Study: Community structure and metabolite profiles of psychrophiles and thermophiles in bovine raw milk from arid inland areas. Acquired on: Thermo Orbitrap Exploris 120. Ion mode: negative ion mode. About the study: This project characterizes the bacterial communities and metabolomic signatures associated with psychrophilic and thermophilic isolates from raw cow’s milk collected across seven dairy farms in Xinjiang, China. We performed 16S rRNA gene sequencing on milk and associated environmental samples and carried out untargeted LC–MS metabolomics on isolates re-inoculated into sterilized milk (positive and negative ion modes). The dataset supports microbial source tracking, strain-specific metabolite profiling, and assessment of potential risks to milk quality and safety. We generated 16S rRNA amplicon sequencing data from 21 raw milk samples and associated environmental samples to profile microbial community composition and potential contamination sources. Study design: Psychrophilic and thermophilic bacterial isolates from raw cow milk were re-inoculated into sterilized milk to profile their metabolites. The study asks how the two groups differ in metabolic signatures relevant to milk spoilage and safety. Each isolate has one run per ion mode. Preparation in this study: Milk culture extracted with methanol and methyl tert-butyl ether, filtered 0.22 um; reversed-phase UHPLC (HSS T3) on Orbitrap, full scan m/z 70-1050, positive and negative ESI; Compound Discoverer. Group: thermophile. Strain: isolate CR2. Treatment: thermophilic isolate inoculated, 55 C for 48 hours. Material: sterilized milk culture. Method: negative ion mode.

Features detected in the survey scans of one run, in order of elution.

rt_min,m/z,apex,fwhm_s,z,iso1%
6.36,590.124,6.4e4,2,-,-
6.36,425.364,6.0e4,2,-,-
6.36,806.161,1.5e5,2,-,-
6.36,713.157,8.3e4,2,-,-
6.36,779.144,7.7e4,2,-,-
6.36,410.224,6.6e4,17,-,-
6.36,811.338,5.7e4,3,-,-
6.37,889.098,9.2e4,2,-,-
6.37,861.469,7.5e4,2,-,-
6.37,833.218,7.3e4,1,-,-
6.37,767.114,6.9e4,2,-,-
6.37,693.366,6.1e4,5,-,-
6.37,630.307,4.8e4,1,-,-
6.37,145.924,8.8e4,12,-,-
6.37,179.056,8.1e4,8,-,-
6.38,100.135,2.7e5,4,-,-
6.38,101.934,2.1e5,64,-,-
6.38,161.914,1.4e5,26,-,-
6.38,169.015,7.4e4,6,-,-
6.38,239.129,7.0e4,6,-,-
6.38,151.015,5.1e4,3,-,-
6.38,459.295,7.5e4,3,-,-
6.39,463.311,1.5e5,30,-,-
6.39,547.105,9.6e4,3,-,-
6.39,575.361,7.2e4,2,-,-
6.39,717.083,5.9e4,3,-,-
6.39,533.229,5.6e4,4,-,-
6.39,413.181,5.3e4,7,-,-
6.39,675.393,5.2e4,1,-,-
6.39,279.234,1.6e5,38,-,-
6.39,153.869,1.5e5,14,-,-
6.39,155.866,1.0e5,22,-,-
6.39,321.244,9.8e4,3,-,-
6.39,960.189,7.4e4,5,-,-
6.39,660.365,6.8e4,3,-,-
6.39,597.315,5.9e4,4,-,-
6.39,645.117,5.1e4,2,-,-
6.40,473.329,1.4e5,3,-,-
6.40,777.168,1.1e5,4,-,-
6.40,870.175,1.1e5,2,-,-
6.40,295.134,8.9e4,2,-,-
6.40,953.110,8.4e4,2,-,-
6.40,487.210,7.9e4,6,-,-
6.40,680.388,7.3e4,7,-,-
6.41,130.088,1.6e5,92,-,-
6.41,812.419,1.4e5,6,1,63
6.41,669.418,8.4e4,2,-,-
6.41,607.343,6.8e4,3,-,-
6.41,713.444,6.1e4,3,-,-
6.41,810.366,6.1e4,2,-,-
6.41,107.359,5.7e4,1,-,-
6.41,583.012,2.6e5,2,-,-
6.41,526.093,1.8e5,37,-,-
6.41,489.279,1.8e5,2,-,-
6.41,535.009,1.6e5,3,-,-
6.41,537.006,1.1e5,2,-,-
6.41,396.219,7.5e4,8,-,-
6.41,461.328,7.4e4,2,-,-
6.41,297.048,7.3e4,5,-,-
6.41,693.366,7.0e4,3,-,-
6.41,788.547,6.8e4,4,-,-
6.41,383.187,6.1e4,10,-,-
6.41,393.268,4.7e4,3,-,-
6.42,749.417,1.7e5,3,1,65
6.42,501.072,1.3e5,25,-,-
6.42,115.921,1.1e5,58,-,-
6.42,470.231,9.5e4,33,-,-
6.42,241.039,9.3e4,3,-,-
6.42,423.234,8.3e4,7,-,-
6.42,329.110,8.3e4,14,-,-
6.42,747.521,7.1e4,7,-,-
6.42,445.086,7.1e4,3,-,-
6.42,283.229,6.9e4,5,-,-
6.42,762.533,5.1e4,4,-,-
6.42,678.137,6.6e4,3,-,-
6.42,151.015,5.9e4,2,-,-
6.43,563.337,1.1e5,6,-,-
6.43,860.638,8.3e4,28,-,-
6.43,497.650,1.1e5,1,-,-
6.43,409.263,1.0e5,1,-,-
6.43,769.116,7.7e4,4,-,-
6.44,469.647,2.3e5,2,-,-
6.44,328.114,1.2e5,23,-,-
6.44,263.999,1.0e5,2,-,-
6.44,778.563,9.2e4,27,-,-
6.44,856.608,8.7e4,20,-,-
6.44,349.242,6.8e4,3,-,-
6.44,413.181,5.5e4,2,-,-
6.44,509.101,2.7e5,6,-,-
6.44,938.223,1.7e5,5,-,-
6.44,761.417,1.7e5,3,-,-
6.44,742.150,1.1e5,4,-,-
6.44,841.180,9.8e4,3,-,-
6.44,934.188,8.9e4,3,-,-
6.44,655.162,7.9e4,3,-,-
6.44,517.262,7.6e4,7,-,-
6.44,588.330,7.6e4,11,-,-
6.44,566.349,6.6e4,7,-,-
6.44,611.162,6.3e4,3,-,-
6.44,641.349,5.8e4,3,-,-
6.44,726.547,4.8e4,3,-,-
6.46,695.472,2.3e5,3,1,41
6.46,649.143,1.2e5,3,-,-
6.46,647.389,7.6e4,16,-,-
6.46,527.318,6.8e4,12,-,-
6.46,874.104,6.7e4,3,-,-
6.46,829.158,6.6e4,1,-,-
6.46,409.185,5.6e4,10,-,-
6.46,904.539,5.3e4,3,-,-
6.46,373.046,2.7e5,3,-,-
6.46,649.468,2.6e5,3,1,49
6.46,419.052,2.3e5,3,1,36
6.46,827.162,2.0e5,7,-,-
6.46,564.347,1.6e5,21,-,-
6.46,282.253,1.4e5,21,-,-
6.46,412.250,1.3e5,2,-,-
6.46,449.332,1.0e5,4,-,-
6.46,463.096,1.0e5,4,-,-
6.46,599.021,9.4e4,2,-,-
6.46,730.541,8.8e4,28,-,-
6.46,788.547,6.1e4,3,-,-
6.46,537.348,5.4e4,5,-,-
6.47,544.886,1.2e5,2,-,-
6.47,510.103,8.3e4,5,-,-
6.47,508.105,2.6e5,32,-,-
6.47,583.143,1.3e5,2,-,-
6.47,910.122,9.6e4,7,-,-
6.47,712.462,7.5e4,2,-,-
6.47,674.484,7.2e4,8,-,-
6.48,486.280,1.4e5,3,-,-
6.48,575.270,7.4e4,2,-,-
6.48,497.052,4.8e4,3,-,-
6.48,899.555,2.6e5,2,1,45
6.48,594.317,1.8e5,12,-,-
6.48,806.162,1.1e5,6,-,-
6.48,239.068,9.0e4,19,-,-
6.48,717.529,8.4e4,24,-,-
6.48,854.593,7.3e4,22,-,-
6.48,453.192,6.4e4,2,-,-
6.48,828.165,6.4e4,5,-,-
6.48,299.260,6.3e4,7,-,-
6.48,407.206,5.1e4,3,-,-
6.48,851.464,2.8e5,3,1,58
6.48,463.290,1.7e5,2,-,-
6.48,475.248,1.5e5,4,-,-
6.48,471.350,1.1e5,4,-,-
6.48,713.157,9.7e4,2,-,-
6.48,489.254,7.3e4,8,-,-
6.48,810.366,6.3e4,3,-,-
6.49,659.238,1.6e5,3,1,42
6.49,100.246,8.9e4,6,-,-
6.49,502.267,8.8e4,3,-,-
6.49,675.113,5.7e4,5,-,-
6.49,612.117,5.7e4,2,-,-
6.49,657.122,5.6e4,3,-,-
6.49,615.369,5.1e4,3,-,-
6.49,973.132,2.5e5,5,1,47
6.49,891.173,2.4e5,5,-,-
6.49,893.172,1.0e5,6,-,-
6.49,822.575,7.0e4,2,-,-
6.49,520.178,6.3e4,7,-,-
6.50,262.182,1.1e5,1,-,-
6.50,713.445,9.0e4,4,-,-
6.50,773.532,8.6e4,5,-,-
6.50,100.135,2.9e5,3,-,-
6.50,729.646,8.2e4,2,-,-
6.50,327.255,6.3e4,3,-,-
6.50,966.154,5.6e4,4,-,-
6.51,955.185,2.3e5,5,-,-
6.51,319.229,1.4e5,3,-,-
6.51,674.112,9.5e4,30,-,-
6.51,584.384,9.0e4,12,-,-
6.51,443.210,7.8e4,2,-,-
6.51,892.177,7.5e4,4,-,-
6.51,576.186,6.1e4,2,-,-
6.51,681.510,6.0e4,1,-,-
6.51,277.218,2.4e5,18,-,-
6.51,588.127,1.4e5,31,-,-
6.51,567.298,1.4e5,14,-,-
6.51,953.111,1.1e5,3,-,-
6.51,820.565,8.2e4,25,-,-
6.51,843.155,6.3e4,2,-,-
6.51,921.189,6.3e4,2,-,-
6.51,141.924,5.6e4,5,-,-
6.51,966.283,5.4e4,2,-,-
6.51,554.342,4.8e4,2,-,-
6.52,870.175,1.3e5,4,-,-
6.52,547.214,1.2e5,2,-,-
6.52,474.298,9.6e4,3,-,-
6.52,107.359,9.1e4,5,-,-
6.52,956.189,1.2e5,6,1,82
6.52,811.340,8.9e4,17,-,-
6.52,528.293,6.3e4,3,-,-
6.52,775.364,4.7e4,2,-,-
6.53,773.055,1.9e5,3,-,-
6.53,777.169,1.3e5,3,-,-
6.53,761.402,6.5e4,4,-,-
6.53,925.114,6.2e4,1,-,-
6.53,929.607,6.1e4,2,-,-
6.53,868.646,6.0e4,2,-,-
6.53,137.892,2.1e5,27,-,-
6.53,934.188,1.3e5,3,1,56
6.53,775.051,1.3e5,3,-,-
6.53,553.145,8.3e4,4,-,-
6.53,323.154,7.6e4,11,-,-
6.54,307.135,2.4e5,3,-,-
6.54,701.416,6.8e4,5,-,-
6.54,693.366,5.6e4,4,-,-
6.54,325.079,8.6e4,10,-,-
6.54,327.291,8.1e4,13,-,-
6.54,101.912,7.0e4,2,-,-
6.54,718.614,6.9e4,7,-,-
6.54,796.388,6.7e4,6,-,-
6.54,581.015,6.3e4,3,-,-
6.54,241.039,5.1e4,2,-,-
6.55,583.381,1.6e5,19,-,-
6.55,841.182,1.2e5,4,-,-
6.55,457.248,1.0e5,3,-,-
6.55,463.096,8.7e4,5,-,-
6.55,813.421,7.4e4,4,-,-
6.55,121.030,6.6e4,6,-,-
6.55,445.086,7.6e4,2,-,-
6.55,767.114,6.0e4,8,-,-
6.56,837.067,1.3e5,3,-,-
6.56,272.232,9.2e4,4,-,-
6.56,729.646,7.7e4,2,-,-
6.56,715.130,6.7e4,4,-,-
6.56,919.205,3.0e5,4,-,-
6.56,548.401,1.2e5,2,-,-
6.56,590.125,7.1e4,11,-,-
6.56,109.025,6.2e4,2,-,-
6.56,224.028,6.2e4,2,-,-
6.56,239.129,6.0e4,10,-,-
6.56,569.367,5.9e4,4,-,-
6.56,591.298,5.5e4,2,-,-
6.57,663.159,2.9e5,6,1,26
6.57,237.983,1.4e5,2,-,-
6.57,397.333,1.1e5,13,-,-
6.57,455.209,5.6e4,2,-,-
6.57,507.316,1.8e5,2,-,-
6.57,905.193,1.5e5,5,-,-
6.57,901.082,1.2e5,2,-,-
6.57,283.229,1.1e5,8,-,-
6.57,612.117,7.9e4,6,-,-
6.57,372.159,7.2e4,4,-,-
6.57,693.136,7.0e4,7,-,-
6.57,531.447,6.9e4,3,-,-
6.57,762.603,6.9e4,4,-,-
6.57,368.195,5.9e4,4,-,-
6.58,578.348,8.5e4,10,-,-
6.58,563.222,6.2e4,2,-,-
6.58,587.127,2.6e5,46,-,-
6.58,585.158,2.0e5,2,-,-
6.58,447.084,1.6e5,29,-,-
6.58,577.226,1.5e5,2,-,-
6.58,583.161,1.1e5,2,-,-
6.58,351.254,7.4e4,2,-,-
6.58,179.056,6.8e4,7,-,-
6.58,323.022,6.7e4,6,-,-
6.58,621.435,5.9e4,3,-,-
6.58,616.144,5.8e4,3,-,-
6.58,849.649,5.7e4,2,-,-
6.59,251.060,1.3e5,12,-,-
6.59,387.323,1.1e5,6,-,-
6.59,587.155,9.2e4,1,-,-
6.59,315.255,8.2e4,6,-,-
6.59,151.015,7.9e4,6,-,-
6.59,165.041,7.9e4,2,-,-
6.59,319.229,6.2e4,2,-,-
6.59,533.140,8.4e4,7,-,-
6.59,730.578,4.8e4,2,-,-
6.60,602.528,6.4e4,5,-,-
6.60,969.205,1.1e5,4,-,-
6.60,369.171,9.0e4,4,-,-
6.60,674.398,5.8e4,5,-,-
6.61,297.048,2.3e5,3,-,-
6.61,296.232,1.9e5,10,-,-
6.61,845.475,1.8e5,5,1,58
6.61,121.030,8.3e4,2,-,-
6.61,728.174,7.9e4,5,-,-
6.61,711.039,7.6e4,3,-,-
6.61,856.609,6.9e4,4,-,-
6.61,592.427,6.4e4,1,-,-
6.61,482.335,4.9e4,2,-,-
6.61,249.187,1.1e5,2,-,-
6.61,383.072,9.3e4,4,-,-
6.61,950.179,7.2e4,3,-,-
6.62,529.334,7.4e4,3,-,-
6.62,383.187,6.9e4,4,-,-
6.62,311.260,6.3e4,3,-,-
6.62,648.094,1.4e5,40,-,-
6.62,365.237,7.5e4,4,-,-
6.62,591.465,6.9e4,4,-,-
6.63,667.390,2.0e5,2,-,-
6.63,663.483,1.7e5,2,-,-
6.63,589.124,1.6e5,43,-,-
6.63,692.138,1.6e5,19,-,-
6.63,709.490,1.1e5,2,-,-
6.63,281.071,1.1e5,5,-,-
6.63,396.219,9.2e4,13,-,-
6.63,717.160,8.2e4,8,-,-
6.63,780.392,7.5e4,2,-,-
6.63,810.367,7.3e4,4,-,-
6.63,868.645,6.4e4,2,-,-
6.63,169.015,4.9e4,1,-,-
6.63,325.239,1.2e5,4,-,-
6.63,657.194,1.1e5,19,-,-
6.63,773.054,8.1e4,2,-,-
6.63,680.389,7.9e4,10,-,-
6.63,813.339,7.6e4,4,-,-
6.63,473.171,5.4e4,3,-,-
6.63,753.372,1.1e5,10,-,-
6.63,769.115,6.7e4,6,-,-
6.64,327.255,8.3e4,7,-,-
6.64,691.138,2.8e5,26,-,-
6.64,649.091,1.9e5,44,-,-
6.64,716.160,1.4e5,14,-,-
6.64,368.977,9.8e4,26,-,-
6.64,675.393,8.0e4,9,-,-
6.64,701.413,7.3e4,1,-,-
6.65,658.192,8.4e4,9,-,-
6.65,588.329,8.3e4,4,-,-
6.65,421.214,7.5e4,3,-,-
6.65,515.086,6.9e4,2,-,-
6.65,416.339,9.0e4,2,-,-
6.65,234.151,8.0e4,1,-,-
6.66,656.193,2.1e5,21,-,-
6.66,614.145,1.6e5,25,-,-
6.66,641.201,8.4e4,3,-,-
6.66,611.163,6.3e4,2,-,-
6.66,574.416,1.2e5,4,-,-
6.66,657.122,7.9e4,4,-,-
6.66,537.349,6.6e4,4,-,-
6.67,547.214,1.8e5,3,-,-
6.67,497.332,1.2e5,2,-,-
6.67,889.182,1.2e5,3,-,-
6.67,508.351,1.1e5,20,-,-
6.67,415.232,1.1e5,1,-,-
6.67,132.901,3.0e5,27,-,-
6.67,812.421,1.8e5,4,1,76
6.67,562.416,1.4e5,2,-,-
6.67,323.260,1.3e5,3,-,-
6.67,479.321,1.1e5,2,-,-
6.67,837.066,6.1e4,2,-,-
6.68,921.189,1.8e5,6,-,-
6.68,459.370,1.3e5,13,-,-
6.68,767.150,7.9e4,2,-,-
6.68,983.220,2.8e5,4,-,-
6.68,355.090,2.4e5,9,-,-
6.68,606.309,1.7e5,3,-,-
6.68,572.340,8.6e4,7,-,-
6.68,697.387,6.4e4,4,-,-
6.68,345.114,6.3e4,1,-,-
6.69,985.201,1.6e5,7,-,-
6.69,600.432,1.2e5,3,-,-
6.69,953.696,1.2e5,3,-,-
6.69,529.334,8.7e4,3,-,-
6.69,832.410,2.3e5,14,-,-
6.69,773.567,1.2e5,11,-,-
6.69,457.228,9.0e4,6,-,-
6.69,756.356,7.9e4,2,-,-
6.69,827.162,7.7e4,2,-,-
6.70,675.394,1.1e5,2,-,-
6.70,958.746,9.8e4,3,-,-
6.70,778.392,9.1e4,14,-,-
6.70,437.437,8.6e4,3,-,-
6.70,394.281,8.6e4,2,-,-
6.70,641.349,7.6e4,1,-,-
6.70,690.141,2.5e5,41,-,-
6.70,452.279,1.0e5,7,-,-
6.70,921.691,9.0e4,4,-,-
6.71,577.289,1.5e5,1,-,-
6.71,647.390,8.8e4,6,-,-
6.71,395.276,1.3e5,4,-,-
6.71,150.009,1.1e5,2,-,-
6.71,848.652,1.0e5,5,-,-
6.71,833.415,9.5e4,2,-,-
6.71,576.187,8.9e4,10,-,-
6.71,815.431,8.8e4,2,-,-
6.71,622.192,8.3e4,4,-,-
6.71,463.344,7.6e4,1,-,-
6.72,653.423,2.7e5,2,-,-
6.72,806.589,1.4e5,12,-,-
6.72,760.560,1.4e5,8,-,-
6.72,726.548,1.3e5,9,-,-
6.72,891.175,8.9e4,3,-,-
6.73,821.566,9.7e4,6,-,-
6.73,715.130,1.0e5,10,-,-
6.73,615.370,8.8e4,6,-,-
6.74,733.238,1.9e5,2,-,-
6.74,584.401,1.8e5,2,-,-
6.74,472.241,1.7e5,20,-,-
6.74,609.394,1.2e5,7,-,-
6.74,875.673,1.2e5,3,-,-
6.75,411.182,1.6e5,8,-,-
6.75,856.609,1.3e5,11,-,-
6.75,394.264,2.8e5,17,-,-
6.75,427.204,2.7e5,11,-,-
6.75,287.045,1.6e5,9,-,-
6.75,562.309,1.5e5,11,-,-
